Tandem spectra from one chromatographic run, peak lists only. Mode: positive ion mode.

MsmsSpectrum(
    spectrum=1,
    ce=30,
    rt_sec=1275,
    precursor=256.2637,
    masses=[74.0303,91.9602,125.9770,242.0480,253.7715,256.2634],
    heights=[155,156,139,142,162,999]
)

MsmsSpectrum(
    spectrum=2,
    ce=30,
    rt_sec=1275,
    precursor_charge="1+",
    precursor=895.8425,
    masses=[95.0852,97.1010,109.1008,156.9318,200.1214,265.2522,599.5072,603.5373,617.5540],
    heights=[999,506,618,434,374,568,412,601,924]
)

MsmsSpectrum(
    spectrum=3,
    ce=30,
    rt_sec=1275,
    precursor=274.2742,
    masses=[61.8363,111.3632,163.3872,274.2737],
    heights=[254,238,204,999]
)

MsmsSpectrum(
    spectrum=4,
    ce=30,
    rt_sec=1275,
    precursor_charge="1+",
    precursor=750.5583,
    masses=[88.1120,96.6278,110.0247,154.6747,483.7769],
    heights=[999,66,75,72,70]
)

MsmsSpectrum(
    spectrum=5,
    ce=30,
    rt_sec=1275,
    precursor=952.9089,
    masses=[102.1278,111.0444,117.5776,633.5830],
    heights=[389,999,392,840]
)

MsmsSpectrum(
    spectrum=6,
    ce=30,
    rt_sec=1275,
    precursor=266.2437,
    masses=[69.2778,85.8316,89.4047,95.3858,102.1275,116.1432],
    heights=[29,28,31,32,999,69]
)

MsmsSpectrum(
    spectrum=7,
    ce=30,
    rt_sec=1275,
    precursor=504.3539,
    masses=[88.1122,102.1280,262.0648,356.7803],
    heights=[999,557,376,393]
)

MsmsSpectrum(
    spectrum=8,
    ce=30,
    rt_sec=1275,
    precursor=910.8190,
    masses=[95.0854,97.1014,121.1010,591.5710,625.5193],
    heights=[295,270,251,999,868]
)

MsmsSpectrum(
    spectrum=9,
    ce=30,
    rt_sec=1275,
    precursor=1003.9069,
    masses=[106.8661,117.0007,241.1948,890.0793,890.7072],
    heights=[999,742,730,925,829]
)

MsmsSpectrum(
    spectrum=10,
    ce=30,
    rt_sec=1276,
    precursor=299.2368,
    masses=[51.8820,89.2163,101.4473,140.7868,168.0399,208.6825,217.0116,279.3376],
    heights=[966,891,871,929,889,922,833,999]
)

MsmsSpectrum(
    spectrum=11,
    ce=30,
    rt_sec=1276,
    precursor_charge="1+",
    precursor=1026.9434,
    masses=[119.8695,193.8734,263.7903,431.7721,902.9508,986.8231],
    heights=[773,839,837,857,851,999]
)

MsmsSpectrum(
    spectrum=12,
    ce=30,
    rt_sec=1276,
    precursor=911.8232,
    masses=[396.9028,592.5770,626.5216,749.9255,904.6309],
    heights=[816,975,999,755,784]
)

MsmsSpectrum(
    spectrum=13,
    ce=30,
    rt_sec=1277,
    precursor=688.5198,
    masses=[89.0596,133.0857,374.7521,531.1639],
    heights=[878,999,250,230]
)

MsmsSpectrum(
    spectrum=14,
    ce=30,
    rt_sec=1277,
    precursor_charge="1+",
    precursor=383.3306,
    masses=[67.9145,97.0647,102.1279,109.0645,128.9392,254.8158],
    heights=[433,695,528,999,470,526]
)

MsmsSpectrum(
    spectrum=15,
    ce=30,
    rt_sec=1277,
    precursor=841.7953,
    masses=[104.8509,186.1475,212.1211,758.2788],
    heights=[957,986,891,999]
)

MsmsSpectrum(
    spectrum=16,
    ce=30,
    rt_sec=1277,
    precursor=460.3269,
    masses=[88.1122,102.1272,119.0859,159.0664,191.1982,383.3166],
    heights=[613,936,673,564,529,999]
)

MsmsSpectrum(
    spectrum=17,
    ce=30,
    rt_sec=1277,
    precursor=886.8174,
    masses=[95.0855,97.1010,98.9554,589.5521,599.5037],
    heights=[463,595,276,999,353]
)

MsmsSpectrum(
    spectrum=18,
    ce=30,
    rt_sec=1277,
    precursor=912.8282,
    masses=[104.8829,205.2079,245.8078,408.3053],
    heights=[827,999,859,970]
)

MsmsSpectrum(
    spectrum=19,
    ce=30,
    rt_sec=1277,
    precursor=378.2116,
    masses=[53.3374,67.3024,139.0074,169.9305,194.5092],
    heights=[838,862,999,779,936]
)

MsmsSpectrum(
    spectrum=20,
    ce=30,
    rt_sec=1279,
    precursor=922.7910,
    masses=[102.1277,286.2572,353.3062,564.2293,637.5220,729.2390,896.3672,922.7899],
    heights=[370,107,189,106,211,114,136,999]
)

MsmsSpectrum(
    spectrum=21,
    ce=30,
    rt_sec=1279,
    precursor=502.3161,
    masses=[70.8181,88.1119,94.3718,96.1846,173.2404],
    heights=[140,999,139,143,170]
)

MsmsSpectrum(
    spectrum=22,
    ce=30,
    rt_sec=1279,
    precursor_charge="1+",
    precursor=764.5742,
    masses=[89.8178,102.1276,160.3536,225.4419,383.0801],
    heights=[30,999,36,33,37]
)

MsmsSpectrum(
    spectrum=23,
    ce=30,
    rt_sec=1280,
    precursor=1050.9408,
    masses=[143.8290,155.9884,180.1222,187.0870,232.7982,236.8491,282.8994,350.2210,430.9223,639.0401,690.1069,912.8120,914.9636,939.5383],
    heights=[849,905,912,888,885,874,993,907,847,919,956,932,999,922]
)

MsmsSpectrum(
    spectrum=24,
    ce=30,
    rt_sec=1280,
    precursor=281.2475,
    masses=[70.4993,79.6201,88.8639,211.9331],
    heights=[999,969,953,920]
)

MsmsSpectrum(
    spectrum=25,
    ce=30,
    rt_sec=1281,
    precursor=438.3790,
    masses=[85.9738,89.0598,107.9331,133.0858,164.1852,177.1128,239.1495,290.3245,371.8204],
    heights=[259,730,268,999,283,308,905,291,281]
)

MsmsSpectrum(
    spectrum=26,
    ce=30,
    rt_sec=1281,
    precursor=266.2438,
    masses=[102.1275,116.1434,178.8358,220.1626,231.2822,240.0182],
    heights=[999,35,23,23,23,21]
)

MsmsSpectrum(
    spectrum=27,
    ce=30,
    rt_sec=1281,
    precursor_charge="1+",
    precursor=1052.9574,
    masses=[164.6936,224.6247,259.6473,368.8343,375.6152,1036.5352],
    heights=[823,812,861,839,829,999]
)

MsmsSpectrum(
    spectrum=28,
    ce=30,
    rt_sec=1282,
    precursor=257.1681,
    masses=[55.9041,108.1245,154.8331,257.1685],
    heights=[130,129,146,999]
)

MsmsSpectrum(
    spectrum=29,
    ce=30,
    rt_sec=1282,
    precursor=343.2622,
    masses=[102.1274,106.2749,177.7411,249.7113],
    heights=[999,156,145,154]
)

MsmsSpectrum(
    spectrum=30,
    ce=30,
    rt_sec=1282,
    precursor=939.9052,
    masses=[102.1280,347.1265],
    heights=[999,914]
)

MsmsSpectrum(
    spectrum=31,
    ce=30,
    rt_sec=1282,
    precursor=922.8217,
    masses=[141.1384,159.8922,259.1556,261.0188,604.5408,791.8240],
    heights=[734,721,738,783,856,999]
)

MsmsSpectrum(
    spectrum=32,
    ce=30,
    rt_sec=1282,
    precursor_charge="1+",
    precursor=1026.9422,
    masses=[119.0141,170.9268,303.7606,349.1818,350.3219,358.1987,449.5522,608.0292,641.8298,676.2111,758.6779,764.5261,815.3964,852.3958],
    heights=[790,999,793,817,766,871,878,859,780,921,770,892,863,779]
)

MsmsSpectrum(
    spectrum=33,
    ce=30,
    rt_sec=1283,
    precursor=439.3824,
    masses=[73.4172,88.4722,148.7363,332.1807,376.5816],
    heights=[999,968,883,923,942]
)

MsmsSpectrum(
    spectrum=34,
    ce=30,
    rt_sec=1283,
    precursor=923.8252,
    masses=[192.2149,200.8573,849.0941],
    heights=[898,939,999]
)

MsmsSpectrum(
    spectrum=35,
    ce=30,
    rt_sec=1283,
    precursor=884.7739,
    masses=[187.0590,234.1720,410.4450,814.1366,884.7806],
    heights=[248,241,222,275,999]
)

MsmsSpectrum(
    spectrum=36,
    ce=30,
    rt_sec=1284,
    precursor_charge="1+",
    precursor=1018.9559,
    masses=[106.3455,125.3534,163.8393,169.6217,313.7622,369.1308],
    heights=[999,862,815,878,996,864]
)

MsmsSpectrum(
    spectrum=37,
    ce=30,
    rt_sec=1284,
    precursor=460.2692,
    masses=[88.1120,102.1282,119.0856,159.0652,249.2672,424.9759],
    heights=[969,579,747,999,356,386]
)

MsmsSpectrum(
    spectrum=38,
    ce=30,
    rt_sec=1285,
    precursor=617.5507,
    masses=[67.0543,69.0697,81.0697,83.0855,95.0854,97.1012,109.1009,111.1169,121.1014,135.1165,163.1473,265.2549,460.6798,617.5517],
    heights=[175,162,289,153,337,183,213,133,188,218,108,139,98,999]
)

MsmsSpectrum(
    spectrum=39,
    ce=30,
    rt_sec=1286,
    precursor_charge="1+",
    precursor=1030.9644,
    masses=[134.9239,426.6513,816.1313,835.5150],
    heights=[792,788,932,999]
)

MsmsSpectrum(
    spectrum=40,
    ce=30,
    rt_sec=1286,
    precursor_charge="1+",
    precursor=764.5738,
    masses=[102.1275,127.8482,253.0224,371.7154,685.1442],
    heights=[999,27,26,29,36]
)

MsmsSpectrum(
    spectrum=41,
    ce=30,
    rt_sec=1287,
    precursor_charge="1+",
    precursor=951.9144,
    masses=[102.1274,192.8626,445.3640,534.8498],
    heights=[999,190,164,193]
)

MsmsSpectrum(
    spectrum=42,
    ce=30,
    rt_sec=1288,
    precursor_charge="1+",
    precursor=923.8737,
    masses=[99.9504,109.1012,138.0833,605.5481,608.5719,609.5763,627.5358,639.5301,641.5479],
    heights=[498,732,466,818,945,663,999,729,610]
)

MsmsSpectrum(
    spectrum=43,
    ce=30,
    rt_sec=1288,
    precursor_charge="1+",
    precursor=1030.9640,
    masses=[122.9571,127.8028,174.3465,214.8944,240.9780],
    heights=[791,746,852,939,999]
)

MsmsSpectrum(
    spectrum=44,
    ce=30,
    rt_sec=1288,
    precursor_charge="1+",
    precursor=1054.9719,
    masses=[187.8802,282.0997,292.9155,434.8519,496.9561],
    heights=[977,896,999,982,932]
)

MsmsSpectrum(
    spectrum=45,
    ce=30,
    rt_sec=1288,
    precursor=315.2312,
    masses=[56.6390,88.1118,125.3217,125.7602],
    heights=[124,999,145,131]
)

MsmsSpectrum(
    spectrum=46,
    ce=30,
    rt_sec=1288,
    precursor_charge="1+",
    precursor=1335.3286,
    masses=[148.9303,279.7643,371.3662,1177.7800,1182.1329],
    heights=[835,807,910,949,999]
)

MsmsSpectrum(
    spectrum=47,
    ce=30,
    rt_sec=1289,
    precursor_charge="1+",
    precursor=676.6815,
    masses=[102.1274,369.3553,370.3557,508.2903],
    heights=[520,653,999,471]
)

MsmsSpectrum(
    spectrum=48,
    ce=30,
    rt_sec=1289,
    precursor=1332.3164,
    masses=[148.3882,306.6006,369.3526,379.6140,491.5241,1125.7815],
    heights=[175,167,999,191,218,188]
)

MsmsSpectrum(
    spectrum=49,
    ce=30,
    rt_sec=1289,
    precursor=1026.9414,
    masses=[106.9351,224.7450,249.2051,311.7779,327.6682,333.2043,345.8577,388.6551,461.1857,501.9921,590.7103,608.3948,816.2739,990.9075],
    heights=[999,794,776,906,812,816,821,770,859,877,833,820,785,832]
)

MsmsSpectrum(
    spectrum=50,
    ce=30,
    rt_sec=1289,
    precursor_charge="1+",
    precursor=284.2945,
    masses=[88.1118,102.1279,120.0397,124.8507,157.9065,284.2943],
    heights=[136,141,134,155,154,999]
)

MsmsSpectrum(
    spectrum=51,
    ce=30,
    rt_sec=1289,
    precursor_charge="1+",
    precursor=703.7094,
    masses=[80.9983,89.0596,133.0860,340.2800,537.2993],
    heights=[364,999,878,452,401]
)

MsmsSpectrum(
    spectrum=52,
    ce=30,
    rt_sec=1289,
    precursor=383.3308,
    masses=[82.9680,102.1278,266.3069,383.3305],
    heights=[184,206,183,999]
)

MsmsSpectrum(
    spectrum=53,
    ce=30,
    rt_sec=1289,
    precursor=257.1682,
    masses=[175.0888,204.8671,257.1686],
    heights=[95,83,999]
)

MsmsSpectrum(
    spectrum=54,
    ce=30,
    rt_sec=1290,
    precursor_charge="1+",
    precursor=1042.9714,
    masses=[144.7626,214.3001,437.8861,897.7559],
    heights=[891,835,999,922]
)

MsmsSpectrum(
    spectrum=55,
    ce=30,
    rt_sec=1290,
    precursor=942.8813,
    masses=[103.0996,111.1175,135.1170,629.5576],
    heights=[623,820,999,888]
)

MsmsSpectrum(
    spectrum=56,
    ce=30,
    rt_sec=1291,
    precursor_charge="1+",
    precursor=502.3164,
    masses=[81.9727,88.1120,102.1272,486.7161],
    heights=[121,999,134,103]
)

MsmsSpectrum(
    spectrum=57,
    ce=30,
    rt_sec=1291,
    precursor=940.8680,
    masses=[398.1611,569.6100],
    heights=[781,999]
)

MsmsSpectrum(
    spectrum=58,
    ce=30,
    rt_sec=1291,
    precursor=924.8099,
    masses=[108.5324,209.8017,234.4625,317.8402,341.4487,924.8086],
    heights=[87,87,96,85,86,999]
)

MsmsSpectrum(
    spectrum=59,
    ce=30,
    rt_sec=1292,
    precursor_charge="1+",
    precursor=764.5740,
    masses=[102.1275,138.1316],
    heights=[999,22]
)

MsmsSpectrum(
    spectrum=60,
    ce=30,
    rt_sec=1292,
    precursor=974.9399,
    masses=[102.1278,109.1010,121.1016,264.7845,320.3196,506.2969,618.5580,619.5569,646.5853,647.5988,660.6089,661.6093,674.6174,675.6197],
    heights=[999,369,283,275,268,275,395,322,479,446,472,697,562,887]
)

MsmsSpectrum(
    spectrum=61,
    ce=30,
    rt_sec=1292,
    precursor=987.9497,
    masses=[103.1310,121.1990,458.5942,575.0021],
    heights=[999,381,442,470]
)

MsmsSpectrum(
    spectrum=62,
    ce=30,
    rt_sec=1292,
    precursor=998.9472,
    masses=[109.1009,120.8728,641.5427,675.6370,676.6237,677.6359],
    heights=[891,495,675,607,699,999]
)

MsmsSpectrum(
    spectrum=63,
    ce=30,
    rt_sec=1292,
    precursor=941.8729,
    masses=[109.3959,123.4908,416.5389,645.5904,722.6883],
    heights=[518,516,502,999,566]
)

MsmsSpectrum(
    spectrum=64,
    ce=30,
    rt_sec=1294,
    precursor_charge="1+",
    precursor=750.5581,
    masses=[88.1119,162.0348,594.1570,667.7051],
    heights=[999,25,28,30]
)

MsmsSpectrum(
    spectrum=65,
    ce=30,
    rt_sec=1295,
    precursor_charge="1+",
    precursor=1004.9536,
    masses=[112.7004,420.6543,423.4820,486.1612],
    heights=[877,901,999,788]
)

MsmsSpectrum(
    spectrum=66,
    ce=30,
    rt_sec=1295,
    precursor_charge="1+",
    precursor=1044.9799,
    masses=[366.0432,492.1359,701.2775,878.0779],
    heights=[787,780,806,999]
)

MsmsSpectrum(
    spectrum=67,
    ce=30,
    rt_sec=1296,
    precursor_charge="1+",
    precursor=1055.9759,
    masses=[206.0871,220.7365,228.3081,456.9271,624.3171],
    heights=[895,959,999,959,873]
)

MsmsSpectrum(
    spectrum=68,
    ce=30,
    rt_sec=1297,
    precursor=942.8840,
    masses=[148.9634,203.2393,519.8327,538.0399,617.5722,643.5687],
    heights=[661,661,736,722,999,919]
)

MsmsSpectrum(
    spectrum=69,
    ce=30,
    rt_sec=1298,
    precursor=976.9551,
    masses=[102.1275,103.1313,298.7871,618.5491,677.6279,678.6389,747.8364],
    heights=[999,171,166,179,206,150,147]
)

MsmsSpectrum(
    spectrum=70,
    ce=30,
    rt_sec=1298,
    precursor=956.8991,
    masses=[102.1076,164.1194,185.8931,286.9631,504.3516,508.2360,674.9953,685.7135,886.8345],
    heights=[796,763,983,840,804,999,886,804,877]
)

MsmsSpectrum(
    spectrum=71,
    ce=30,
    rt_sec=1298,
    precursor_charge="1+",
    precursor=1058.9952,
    masses=[115.1873,120.6183,345.6056,616.5308,659.9151,905.5442],
    heights=[761,875,863,848,948,999]
)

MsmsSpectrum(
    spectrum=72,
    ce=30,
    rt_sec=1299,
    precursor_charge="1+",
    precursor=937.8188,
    masses=[108.7830],
    heights=[999]
)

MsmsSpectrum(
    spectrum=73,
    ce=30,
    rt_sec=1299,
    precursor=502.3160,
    masses=[88.1119,102.1273,228.2098,282.2727],
    heights=[999,153,94,100]
)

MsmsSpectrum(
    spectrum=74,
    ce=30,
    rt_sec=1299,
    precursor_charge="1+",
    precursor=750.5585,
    masses=[88.1119,213.8508,742.0001],
    heights=[999,22,24]
)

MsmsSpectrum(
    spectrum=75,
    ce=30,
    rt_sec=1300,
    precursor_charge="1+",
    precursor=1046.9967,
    masses=[129.3630,176.9985,842.1374,916.0421],
    heights=[945,860,999,979]
)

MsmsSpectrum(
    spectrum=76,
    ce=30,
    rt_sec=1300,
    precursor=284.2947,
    masses=[59.2237,61.5788,84.2851,130.5701,247.0398,264.1286,284.2961],
    heights=[128,122,129,103,117,111,999]
)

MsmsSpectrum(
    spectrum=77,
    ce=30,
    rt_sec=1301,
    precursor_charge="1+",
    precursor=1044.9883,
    masses=[258.1712,283.9630,329.9526,436.0068],
    heights=[817,710,999,846]
)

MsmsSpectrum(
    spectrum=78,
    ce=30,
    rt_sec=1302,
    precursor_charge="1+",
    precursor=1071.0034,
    masses=[435.7402,490.8816,641.3830,650.2408],
    heights=[994,884,878,999]
)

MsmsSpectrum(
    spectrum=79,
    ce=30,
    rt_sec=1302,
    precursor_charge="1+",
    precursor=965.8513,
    masses=[124.1021,181.9898,617.5520,639.5287,647.6019,661.6112,669.5768,965.8495],
    heights=[29,27,33,55,40,33,66,999]
)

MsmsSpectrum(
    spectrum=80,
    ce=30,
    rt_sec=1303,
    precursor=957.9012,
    masses=[130.1117,182.0714],
    heights=[988,999]
)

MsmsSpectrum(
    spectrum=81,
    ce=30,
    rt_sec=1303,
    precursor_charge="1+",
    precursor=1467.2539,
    masses=[201.7979,328.2271,573.2956,589.5215,845.0917,1181.9867,1183.0104,1220.7227],
    heights=[526,494,560,999,588,675,728,534]
)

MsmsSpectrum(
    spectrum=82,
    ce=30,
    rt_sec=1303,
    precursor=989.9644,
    masses=[103.1307,109.1012,230.7729,589.5190,604.5351,676.6351,689.6424,690.6449,692.6599],
    heights=[437,469,280,328,431,374,452,999,359]
)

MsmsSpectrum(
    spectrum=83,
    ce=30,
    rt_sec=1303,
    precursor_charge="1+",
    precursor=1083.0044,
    masses=[219.3975,267.7590,943.9293],
    heights=[957,865,999]
)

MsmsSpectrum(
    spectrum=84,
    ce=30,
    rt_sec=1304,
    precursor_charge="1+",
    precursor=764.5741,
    masses=[102.1275],
    heights=[999]
)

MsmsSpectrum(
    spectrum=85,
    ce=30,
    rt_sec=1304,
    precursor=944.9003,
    masses=[107.0863,109.1016,111.1159,135.1173,137.1331,215.1519,330.8405,401.0959,617.5520,631.5643,643.4523,645.6057,659.6039,890.6021],
    heights=[216,396,243,255,176,207,205,207,327,999,198,223,172,223]
)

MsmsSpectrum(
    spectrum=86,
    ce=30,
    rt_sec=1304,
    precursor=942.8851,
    masses=[153.1087,365.7907,440.7198,719.8339],
    heights=[910,827,867,999]
)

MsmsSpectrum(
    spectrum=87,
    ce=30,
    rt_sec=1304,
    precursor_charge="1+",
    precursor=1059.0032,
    masses=[200.2160,270.6100,292.0163],
    heights=[999,900,934]
)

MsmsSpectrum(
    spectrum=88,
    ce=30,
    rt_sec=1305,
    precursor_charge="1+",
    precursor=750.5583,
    masses=[88.1120,149.2623],
    heights=[999,21]
)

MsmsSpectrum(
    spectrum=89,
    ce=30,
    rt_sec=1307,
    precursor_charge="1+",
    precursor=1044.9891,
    masses=[185.7544,257.6935,294.7015,300.7747,707.2936],
    heights=[891,912,771,849,999]
)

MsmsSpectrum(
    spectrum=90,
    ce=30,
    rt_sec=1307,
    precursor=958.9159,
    masses=[149.0715,163.0850,387.0487,529.8151,539.5660,953.7791],
    heights=[859,799,975,928,907,999]
)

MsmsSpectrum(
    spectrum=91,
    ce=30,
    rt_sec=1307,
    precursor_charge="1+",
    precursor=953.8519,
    masses=[103.8603,953.8505],
    heights=[49,999]
)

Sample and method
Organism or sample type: Caenorhabditis elegans
MS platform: Thermo Orbitrap ID-X Tribrid
Sample: method: positive mode lipidomics, C18; material: whole worms (day 1 adults); medium: NGM plates with OP50, 51 mM NaCl; genotype: wild type; time: day 1 adult; sample source: C.Elegans tissue
Title: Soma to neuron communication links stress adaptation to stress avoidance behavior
